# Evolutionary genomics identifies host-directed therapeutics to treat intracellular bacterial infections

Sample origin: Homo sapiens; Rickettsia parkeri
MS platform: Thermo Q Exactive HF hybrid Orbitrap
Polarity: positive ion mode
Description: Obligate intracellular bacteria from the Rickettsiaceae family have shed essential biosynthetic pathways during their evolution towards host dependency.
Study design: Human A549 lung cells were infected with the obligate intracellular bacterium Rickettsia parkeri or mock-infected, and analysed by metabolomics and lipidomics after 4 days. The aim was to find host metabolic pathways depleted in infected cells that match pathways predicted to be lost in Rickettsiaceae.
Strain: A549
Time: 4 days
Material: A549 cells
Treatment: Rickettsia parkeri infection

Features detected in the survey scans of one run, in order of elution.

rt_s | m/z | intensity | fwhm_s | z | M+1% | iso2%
347 | 1540.0924 | 2.1e6 | 3 | - | - | -
347 | 814.5585 | 2.1e6 | 9 | - | - | -
347 | 1518.0907 | 1.6e6 | 3 | 1 | 133 | -
347 | 1500.0803 | 1.6e6 | 2 | - | - | -
347 | 1543.1895 | 1.5e6 | 4 | - | - | -
348 | 1582.2126 | 8.1e6 | 7 | 1 | 82 | -
348 | 891.5968 | 3.6e6 | 10 | - | - | -
348 | 799.6352 | 2.1e6 | 4 | - | - | -
348 | 1477.0812 | 1.8e6 | 2 | - | - | -
348 | 840.5747 | 2.0e6 | 5 | - | - | -
349 | 1580.1974 | 7.5e6 | 4 | - | - | -
349 | 1478.1162 | 6.9e6 | 4 | 1 | 97 | 44
349 | 631.5657 | 5.5e6 | 6 | 1 | 46 | -
349 | 1570.2108 | 2.2e6 | 5 | 1 | 60 | -
349 | 1513.1383 | 8.3e6 | 6 | 1 | 55 | 34
349 | 1468.0722 | 5.4e6 | 3 | 1 | 121 | -
349 | 734.5985 | 3.9e6 | 3 | - | - | -
349 | 1544.1941 | 3.9e6 | 7 | 1 | 84 | -
349 | 786.6868 | 7.5e6 | 3 | - | - | -
349 | 802.5738 | 3.7e6 | 4 | 1 | 50 | -
349 | 728.6041 | 2.4e6 | 4 | - | - | -
349 | 805.6440 | 1.9e6 | 3 | - | - | -
349 | 1568.1996 | 1.7e6 | 4 | - | - | -
349 | 718.8952 | 1.5e6 | 3 | - | - | -
350 | 1581.2016 | 7.5e6 | 4 | - | - | -
350 | 1560.1998 | 7.5e6 | 5 | 1 | 113 | -
350 | 888.6473 | 6.8e6 | 4 | 1 | 55 | -
350 | 809.6556 | 6.3e6 | 9 | 1 | 58 | -
350 | 1508.0813 | 5.0e6 | 4 | 1 | 99 | -
350 | 850.6315 | 2.3e6 | 9 | - | - | -
350 | 812.1921 | 1.6e6 | 5 | 3 | 226 | -
350 | 815.5618 | 1.3e6 | 3 | - | - | -
350 | 1444.0730 | 7.4e6 | 4 | 1 | 67 | 42
350 | 1586.2058 | 2.9e6 | 4 | 1 | 77 | -
350 | 1472.0965 | 2.0e6 | 6 | - | - | -
350 | 564.5355 | 1.9e6 | 4 | - | - | -
351 | 688.5275 | 7.8e6 | 4 | 1 | 49 | -
351 | 1533.1692 | 3.3e6 | 3 | - | - | -
351 | 1456.0717 | 2.8e6 | 2 | 1 | 92 | -
351 | 482.4936 | 2.2e6 | 4 | - | - | -
